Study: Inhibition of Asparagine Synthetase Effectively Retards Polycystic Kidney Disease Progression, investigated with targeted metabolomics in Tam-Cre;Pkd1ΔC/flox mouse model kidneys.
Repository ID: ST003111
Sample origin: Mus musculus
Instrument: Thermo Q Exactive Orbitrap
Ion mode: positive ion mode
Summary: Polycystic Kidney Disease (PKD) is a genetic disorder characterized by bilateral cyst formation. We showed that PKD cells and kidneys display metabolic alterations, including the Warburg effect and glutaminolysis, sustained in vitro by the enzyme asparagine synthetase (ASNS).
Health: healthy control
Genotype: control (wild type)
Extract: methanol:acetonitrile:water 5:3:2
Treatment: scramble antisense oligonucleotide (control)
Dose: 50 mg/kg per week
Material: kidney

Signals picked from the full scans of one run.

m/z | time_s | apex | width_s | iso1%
414.358 | 145 | 1.3e5 | 6 | -
483.376 | 145 | 9.3e4 | 3 | -
258.243 | 145 | 8.7e4 | 3 | -
648.432 | 146 | 2.3e5 | 1 | 41
573.358 | 146 | 2.2e5 | 1 | 66
101.108 | 146 | 1.6e5 | 4 | -
195.174 | 146 | 1.5e5 | 1 | -
415.303 | 146 | 1.2e5 | 4 | 22
480.336 | 146 | 1.1e5 | 1 | 63
527.020 | 146 | 8.3e4 | 2 | -
140.118 | 146 | 1.7e5 | 13 | -
152.118 | 146 | 1.5e5 | 8 | -
410.348 | 146 | 1.3e5 | 5 | -
575.836 | 146 | 9.4e4 | 1 | 63
479.325 | 146 | 2.5e5 | 6 | -
553.823 | 146 | 1.2e5 | 1 | 57
530.288 | 146 | 5.9e5 | 2 | 27
604.406 | 146 | 3.7e5 | 1 | 36
366.321 | 146 | 3.2e5 | 4 | 21
551.345 | 146 | 1.6e5 | 1 | 65
327.251 | 146 | 1.6e5 | 4 | -
478.293 | 146 | 1.1e5 | 3 | -
322.295 | 146 | 1.1e5 | 4 | -
658.474 | 146 | 8.9e4 | 1 | 47
305.269 | 146 | 8.7e4 | 4 | -
531.810 | 146 | 7.6e4 | 1 | -
560.379 | 147 | 3.6e5 | 1 | 34
565.335 | 147 | 8.9e4 | 1 | -
614.448 | 147 | 9.4e4 | 1 | -
99.014 | 147 | 8.7e4 | 2 | -
502.293 | 147 | 9.0e5 | 4 | 26
516.353 | 147 | 5.3e5 | 1 | 31
521.309 | 147 | 1.8e5 | 1 | 35
570.421 | 147 | 1.8e5 | 1 | -
349.295 | 147 | 1.1e5 | 4 | -
524.275 | 147 | 9.6e4 | 4 | -
662.448 | 147 | 8.2e4 | 1 | -
385.256 | 148 | 8.1e4 | 2 | -
472.327 | 148 | 4.1e5 | 1 | 24
371.277 | 148 | 2.5e5 | 4 | 24
477.282 | 148 | 2.0e5 | 1 | -
526.395 | 148 | 1.8e5 | 1 | -
380.301 | 148 | 1.5e5 | 2 | -
722.505 | 148 | 1.2e5 | 2 | -
482.369 | 148 | 1.8e5 | 1 | -
487.324 | 148 | 1.5e5 | 1 | -
618.421 | 148 | 8.5e4 | 1 | -
864.526 | 148 | 7.8e4 | 1 | -
428.301 | 148 | 3.0e5 | 2 | 23
443.298 | 148 | 1.8e5 | 1 | -
433.256 | 148 | 1.5e5 | 2 | -
315.174 | 148 | 1.5e5 | 1 | -
678.479 | 148 | 1.3e5 | 2 | 41
425.215 | 149 | 6.3e5 | 2 | 23
438.343 | 149 | 2.3e5 | 1 | -
394.316 | 149 | 1.8e5 | 1 | -
440.385 | 149 | 1.3e5 | 1 | -
574.395 | 149 | 9.2e4 | 2 | -
336.274 | 149 | 8.6e4 | 2 | -
399.272 | 149 | 2.4e5 | 1 | -
355.245 | 149 | 1.8e5 | 1 | -
634.453 | 149 | 1.5e5 | 2 | 41
350.290 | 149 | 1.2e5 | 1 | -
384.274 | 149 | 9.9e4 | 2 | -
590.426 | 150 | 2.0e5 | 2 | 41
617.434 | 150 | 7.6e4 | 1 | -
546.400 | 150 | 2.4e5 | 2 | 31
111.020 | 150 | 9.2e5 | 2 | -
146.980 | 150 | 4.6e5 | 14 | -
104.107 | 150 | 1.1e5 | 2 | -
111.522 | 150 | 8.4e4 | 3 | -
586.453 | 150 | 8.1e4 | 3 | -
637.494 | 150 | 3.4e5 | 1 | 38
502.374 | 150 | 2.9e5 | 2 | 31
659.476 | 150 | 1.6e5 | 1 | -
507.329 | 150 | 1.5e5 | 2 | -
458.348 | 151 | 2.7e5 | 2 | 31
463.303 | 151 | 1.9e5 | 2 | 27
542.426 | 151 | 1.2e5 | 2 | -
398.363 | 151 | 1.1e5 | 5 | -
163.112 | 151 | 8.6e4 | 2 | -
86.060 | 151 | 7.2e4 | 24 | -
190.135 | 151 | 4.0e5 | 2 | -
414.321 | 151 | 1.9e5 | 2 | 27
419.277 | 151 | 1.7e5 | 2 | -
573.408 | 151 | 8.2e4 | 1 | -
498.400 | 151 | 1.4e5 | 2 | 37
370.295 | 151 | 1.1e5 | 2 | -
136.087 | 151 | 4.0e5 | 2 | -
101.108 | 151 | 1.4e5 | 6 | -
551.395 | 151 | 1.2e5 | 1 | 73
147.067 | 151 | 7.9e4 | 2 | -
128.118 | 152 | 1.1e6 | 3 | 7
86.080 | 152 | 3.5e5 | 2 | -
454.374 | 152 | 1.5e5 | 2 | 28
120.056 | 152 | 1.4e5 | 2 | -
127.106 | 152 | 7.9e4 | 2 | -
529.382 | 152 | 1.3e5 | 1 | 58
410.348 | 152 | 1.9e5 | 1 | -
415.303 | 152 | 1.4e5 | 1 | -
214.217 | 152 | 8.7e4 | 1 | -
509.847 | 152 | 8.5e4 | 1 | -
507.369 | 153 | 1.8e5 | 2 | 57
366.321 | 153 | 1.7e5 | 2 | -
371.277 | 153 | 1.3e5 | 2 | -
463.131 | 153 | 1.1e5 | 1 | -
480.157 | 153 | 8.0e4 | 1 | -
445.120 | 153 | 7.8e4 | 1 | -
111.020 | 153 | 9.3e5 | 7 | -
485.356 | 153 | 3.0e5 | 1 | 47
322.295 | 153 | 1.7e5 | 1 | -
327.251 | 153 | 1.5e5 | 2 | -
742.530 | 153 | 1.5e5 | 16 | -
305.269 | 153 | 1.2e5 | 1 | -
812.522 | 153 | 9.0e4 | 21 | 68
487.834 | 153 | 8.9e4 | 1 | -
569.364 | 153 | 2.9e5 | 6 | 34
463.343 | 154 | 2.7e5 | 2 | 51
99.014 | 154 | 7.7e4 | 1 | -
465.820 | 154 | 1.5e5 | 2 | 40
441.330 | 154 | 1.7e5 | 2 | 41
443.807 | 154 | 1.5e5 | 1 | 48
224.056 | 154 | 2.6e5 | 1 | -
107.061 | 154 | 2.5e5 | 1 | -
645.498 | 155 | 2.3e5 | 2 | 23
576.466 | 155 | 2.2e5 | 8 | 33
555.397 | 155 | 9.5e4 | 8 | -
820.597 | 155 | 7.7e4 | 1 | -
146.980 | 155 | 5.2e5 | 8 | -
776.573 | 155 | 1.5e5 | 1 | 41
228.232 | 155 | 7.8e4 | 2 | -
128.118 | 156 | 5.6e5 | 1 | -
601.472 | 156 | 3.6e5 | 2 | 17
378.321 | 156 | 3.3e5 | 2 | 24
654.332 | 156 | 7.4e5 | 1 | 39
637.305 | 156 | 3.3e5 | 2 | 37
561.397 | 156 | 3.3e5 | 2 | 27
659.288 | 156 | 2.3e5 | 1 | 37
680.348 | 156 | 1.2e5 | 1 | -
111.522 | 156 | 7.6e4 | 5 | -
556.442 | 156 | 1.6e6 | 2 | 32
682.364 | 156 | 1.0e5 | 1 | -
202.135 | 157 | 5.5e5 | 2 | 16
693.476 | 157 | 8.0e4 | 2 | -
218.130 | 157 | 7.7e4 | 1 | -
517.371 | 157 | 5.3e5 | 2 | 32
688.521 | 157 | 3.8e5 | 2 | 33
108.068 | 157 | 2.1e5 | 2 | -
397.724 | 157 | 8.3e4 | 11 | -
110.071 | 157 | 1.7e6 | 4 | -
101.071 | 157 | 1.2e6 | 9 | 3
123.079 | 157 | 1.1e6 | 2 | -
126.103 | 157 | 9.0e5 | 4 | -
101.035 | 157 | 8.5e5 | 2 | -
100.063 | 157 | 4.0e5 | 2 | -
98.071 | 157 | 3.8e5 | 3 | -
115.050 | 157 | 3.7e5 | 2 | -
151.098 | 157 | 3.3e5 | 5 | -
176.106 | 157 | 3.0e5 | 2 | -
167.093 | 157 | 2.7e5 | 1 | -
96.056 | 157 | 2.3e5 | 4 | -
100.040 | 157 | 2.0e5 | 3 | -
121.064 | 157 | 1.9e5 | 3 | -
135.079 | 157 | 1.9e5 | 4 | -
177.113 | 157 | 1.8e5 | 2 | -
138.066 | 157 | 1.7e5 | 2 | -
82.053 | 157 | 1.6e5 | 2 | -
142.098 | 157 | 1.4e5 | 11 | -
72.044 | 157 | 1.4e5 | 3 | -
649.450 | 157 | 1.3e5 | 1 | -
154.097 | 157 | 1.3e5 | 3 | -
152.082 | 157 | 1.1e5 | 2 | -
162.090 | 157 | 1.1e5 | 8 | -
108.056 | 157 | 1.0e5 | 7 | -
170.092 | 157 | 1.0e5 | 3 | -
164.101 | 157 | 9.3e4 | 5 | -
533.345 | 157 | 8.3e4 | 2 | -
473.345 | 157 | 1.2e6 | 2 | 24
644.495 | 157 | 6.5e5 | 1 | 40
569.385 | 157 | 1.6e5 | 7 | 50
407.279 | 157 | 9.8e4 | 1 | -
429.319 | 158 | 1.8e6 | 2 | 25
564.429 | 158 | 1.3e5 | 6 | -
408.368 | 158 | 1.3e5 | 3 | -
398.233 | 158 | 1.2e5 | 1 | -
496.421 | 158 | 9.2e4 | 2 | -
489.319 | 158 | 9.0e4 | 2 | -
410.732 | 158 | 8.3e4 | 16 | 70
451.363 | 158 | 8.3e4 | 2 | -
239.149 | 158 | 7.2e4 | 3 | -
600.468 | 158 | 1.1e6 | 1 | -
605.424 | 158 | 2.2e5 | 2 | 33
407.337 | 158 | 1.3e5 | 2 | -
452.395 | 158 | 1.0e5 | 2 | -
450.379 | 158 | 7.5e4 | 3 | -
96.068 | 158 | 3.3e5 | 2 | -
363.311 | 158 | 4.6e5 | 2 | 24
102.055 | 158 | 1.0e5 | 4 | -
741.526 | 159 | 6.4e5 | 19 | -
304.300 | 159 | 5.3e5 | 10 | -
386.296 | 159 | 2.4e5 | 2 | -
762.505 | 159 | 1.6e5 | 25 | 47
478.293 | 159 | 8.0e4 | 4 | -
144.982 | 159 | 1.1e6 | 28 | -
427.245 | 159 | 2.2e5 | 1 | -
422.290 | 159 | 1.3e5 | 1 | -
405.263 | 159 | 7.7e4 | 1 | -
740.523 | 160 | 1.2e6 | 21 | -
767.542 | 160 | 6.2e5 | 23 | -
305.303 | 160 | 1.3e5 | 9 | -
165.077 | 160 | 1.1e5 | 3 | -
768.545 | 160 | 1.8e5 | 22 | -
111.020 | 161 | 7.5e5 | 8 | -
454.389 | 161 | 4.1e5 | 7 | 31
385.292 | 161 | 1.1e6 | 2 | 23
364.314 | 161 | 9.7e4 | 2 | -
126.103 | 161 | 8.6e5 | 4 | -
113.107 | 161 | 2.6e5 | 3 | -
101.108 | 161 | 1.5e5 | 3 | -
362.327 | 161 | 1.1e5 | 2 | -
87.092 | 161 | 1.5e6 | 3 | 4
336.311 | 161 | 1.5e6 | 2 | 18
128.118 | 161 | 1.3e6 | 5 | -
111.092 | 161 | 8.7e5 | 5 | -
182.985 | 161 | 6.0e5 | 5 | -
70.065 | 161 | 3.0e5 | 3 | -
131.082 | 161 | 2.8e5 | 4 | -
125.107 | 161 | 1.8e5 | 3 | -
364.342 | 161 | 1.2e5 | 2 | -
341.266 | 162 | 1.5e6 | 2 | 16
319.284 | 162 | 7.7e5 | 1 | 21
430.389 | 162 | 4.3e5 | 8 | 27
190.109 | 162 | 1.3e5 | 4 | -
702.536 | 162 | 1.1e5 | 2 | 45
297.240 | 162 | 9.2e4 | 3 | -
96.068 | 163 | 2.4e5 | 3 | -
148.087 | 163 | 1.4e5 | 3 | -
663.465 | 163 | 7.5e4 | 2 | -
658.510 | 163 | 3.3e5 | 3 | 39
175.098 | 163 | 1.9e5 | 4 | -
188.093 | 163 | 1.0e5 | 4 | -
427.245 | 163 | 8.9e4 | 2 | -
229.120 | 163 | 8.6e4 | 5 | -
795.576 | 163 | 8.0e4 | 12 | -
216.151 | 164 | 9.7e4 | 2 | -
151.098 | 164 | 3.3e5 | 8 | -
360.363 | 164 | 1.1e6 | 8 | 24
614.484 | 164 | 9.1e5 | 2 | 40
619.439 | 164 | 1.6e5 | 3 | 40
270.316 | 164 | 1.5e5 | 7 | -
111.522 | 164 | 8.2e4 | 5 | -
570.458 | 164 | 1.5e6 | 3 | 32
158.096 | 164 | 1.6e5 | 98 | -
352.321 | 164 | 1.0e5 | 2 | -
469.313 | 165 | 7.4e4 | 1 | -
464.358 | 165 | 7.4e4 | 1 | -
575.413 | 165 | 2.8e5 | 3 | 35
531.387 | 165 | 4.9e5 | 3 | 26
98.071 | 165 | 3.4e5 | 2 | -
100.063 | 165 | 3.3e5 | 1 | -
135.079 | 165 | 1.5e5 | 2 | -
300.290 | 165 | 7.5e4 | 1 | -
140.082 | 166 | 1.5e6 | 2 | 8
123.079 | 166 | 9.0e5 | 2 | 6
122.071 | 166 | 5.7e5 | 2 | 7
95.061 | 166 | 4.9e5 | 2 | -
136.087 | 166 | 3.3e5 | 2 | -
96.068 | 166 | 3.3e5 | 2 | -
125.071 | 166 | 2.4e5 | 2 | -
107.061 | 166 | 2.1e5 | 3 | -
96.056 | 166 | 1.7e5 | 2 | -
115.087 | 166 | 1.3e5 | 4 | -
316.230 | 166 | 8.0e4 | 3 | -
111.020 | 167 | 7.3e5 | 19 | -
466.410 | 167 | 1.2e5 | 3 | 26
503.335 | 167 | 7.8e4 | 3 | -
793.559 | 167 | 7.7e4 | 3 | -
111.522 | 167 | 7.3e4 | 4 | -
547.361 | 167 | 7.2e4 | 3 | -
766.539 | 167 | 1.4e6 | 24 | -
487.361 | 167 | 1.0e6 | 3 | 27
377.326 | 167 | 7.7e5 | 3 | 24
422.384 | 167 | 2.1e5 | 3 | 25
195.123 | 167 | 1.7e5 | 3 | -
421.352 | 167 | 1.5e5 | 2 | 24
239.149 | 167 | 8.5e4 | 3 | -
425.287 | 167 | 1.1e6 | 2 | 22
179.129 | 167 | 1.1e5 | 6 | -
446.348 | 167 | 1.1e5 | 1 | -
171.138 | 167 | 8.0e4 | 2 | -
403.305 | 167 | 7.6e4 | 2 | -
420.332 | 167 | 1.1e6 | 2 | 24
448.363 | 167 | 1.0e5 | 1 | -
350.327 | 168 | 1.0e6 | 4 | 23
355.282 | 168 | 8.9e5 | 4 | 19
333.300 | 168 | 2.4e5 | 4 | 23
378.358 | 168 | 1.1e5 | 4 | -
311.256 | 168 | 8.0e4 | 2 | -
376.342 | 169 | 1.2e5 | 3 | -
111.522 | 169 | 7.6e4 | 2 | -
126.103 | 169 | 1.0e6 | 2 | -
371.101 | 169 | 1.2e5 | 1 | -
554.176 | 170 | 3.3e5 | 2 | 40
450.379 | 170 | 3.4e5 | 2 | 29
154.990 | 171 | 4.2e5 | 19 | 6
100.063 | 171 | 2.9e5 | 2 | -
400.378 | 171 | 2.3e5 | 8 | 22
368.425 | 171 | 1.5e5 | 29 | -
86.953 | 171 | 1.5e5 | 37 | -
521.385 | 171 | 7.2e4 | 2 | 77
399.358 | 171 | 8.3e4 | 5 | 29
269.226 | 171 | 9.7e4 | 2 | -
286.229 | 172 | 1.5e5 | 2 | -
499.371 | 172 | 9.5e4 | 1 | 51
142.134 | 172 | 8.6e4 | 2 | -
477.358 | 173 | 1.2e5 | 2 | -
530.324 | 173 | 9.6e4 | 3 | 34
549.149 | 173 | 1.1e5 | 5 | -
628.500 | 174 | 1.1e5 | 4 | 44
584.473 | 175 | 2.8e5 | 3 | 31
140.082 | 176 | 1.8e6 | 8 | -
540.447 | 176 | 5.5e5 | 3 | 26
151.098 | 176 | 3.1e5 | 8 | -
256.263 | 176 | 1.9e5 | 2 | 21
97.076 | 176 | 1.2e6 | 8 | -
127.106 | 176 | 7.2e4 | 4 | -
98.512 | 177 | 8.3e5 | 1 | -
496.421 | 177 | 9.4e5 | 4 | 26
501.376 | 177 | 2.9e5 | 4 | 30
716.552 | 177 | 1.1e5 | 2 | 37
87.092 | 177 | 1.5e6 | 4 | -
110.522 | 177 | 1.8e5 | 6 | -
101.108 | 177 | 1.7e5 | 1 | -
114.103 | 177 | 1.2e5 | 1 | -
452.395 | 178 | 9.1e5 | 4 | 28
457.350 | 178 | 5.7e5 | 4 | 29
282.279 | 178 | 1.5e5 | 2 | -
408.368 | 178 | 1.1e6 | 4 | 20
391.342 | 178 | 2.1e5 | 4 | 24
672.526 | 178 | 2.1e5 | 2 | 32
414.327 | 178 | 1.1e5 | 4 | -
123.079 | 178 | 1.1e6 | 4 | -
96.068 | 178 | 3.6e5 | 2 | -
114.074 | 178 | 2.7e5 | 7 | -
96.056 | 178 | 2.2e5 | 7 | -
135.079 | 178 | 1.9e5 | 2 | -
72.044 | 178 | 1.4e5 | 5 | -
369.297 | 179 | 4.6e5 | 4 | 25
628.500 | 179 | 2.8e5 | 2 | 39
392.373 | 179 | 7.5e4 | 2 | -
364.342 | 179 | 5.7e5 | 5 | 21
347.316 | 179 | 9.8e4 | 4 | -
177.077 | 180 | 9.0e4 | 2 | -
330.246 | 180 | 4.8e5 | 2 | 15
413.324 | 180 | 4.5e5 | 5 | -
584.473 | 180 | 3.8e5 | 2 | 34
151.098 | 180 | 2.6e5 | 4 | -
589.429 | 180 | 8.3e4 | 2 | -
540.447 | 181 | 5.2e5 | 2 | 25
545.402 | 181 | 1.0e5 | 2 | 42
144.982 | 182 | 1.0e6 | 51 | -
496.421 | 182 | 6.1e5 | 2 | 27
501.376 | 182 | 2.3e5 | 2 | -
226.180 | 182 | 1.2e5 | 2 | -
354.337 | 183 | 8.6e4 | 2 | -
457.350 | 183 | 3.4e5 | 2 | -
453.398 | 183 | 1.2e5 | 2 | -
597.751 | 183 | 9.6e4 | 2 | 79
356.262 | 183 | 2.3e5 | 3 | -
549.150 | 184 | 1.1e5 | 4 | -
583.076 | 184 | 9.5e4 | 2 | 118
96.068 | 184 | 3.3e5 | 3 | -
364.342 | 185 | 3.1e5 | 2 | -
566.176 | 185 | 3.1e5 | 4 | 48
369.297 | 185 | 2.8e5 | 2 | -
568.400 | 185 | 1.2e5 | 2 | 93
570.052 | 185 | 7.3e4 | 2 | -
790.573 | 185 | 1.9e5 | 3 | 45
347.316 | 185 | 1.5e5 | 2 | 24
429.373 | 185 | 1.1e5 | 7 | -
480.309 | 185 | 1.1e5 | 5 | -
725.557 | 185 | 1.1e5 | 3 | 40
738.507 | 185 | 1.0e5 | 16 | -
804.552 | 185 | 1.0e6 | 2 | 48
780.552 | 185 | 8.1e5 | 2 | 55
814.572 | 185 | 7.5e5 | 2 | 52
832.583 | 185 | 5.2e5 | 3 | 55
756.552 | 185 | 4.6e5 | 3 | 52
748.528 | 185 | 3.8e5 | 26 | -
830.568 | 185 | 2.3e5 | 3 | 57
840.588 | 185 | 1.5e5 | 3 | 56
140.082 | 186 | 1.7e6 | 8 | 7
856.583 | 186 | 1.4e5 | 2 | 50
553.725 | 186 | 1.0e5 | 2 | 80
110.071 | 186 | 1.3e6 | 8 | -
539.049 | 186 | 1.0e5 | 2 | 98
226.180 | 186 | 9.0e4 | 2 | -
244.191 | 186 | 7.5e4 | 2 | -
228.196 | 187 | 1.3e5 | 2 | -
87.092 | 187 | 1.7e6 | 5 | -
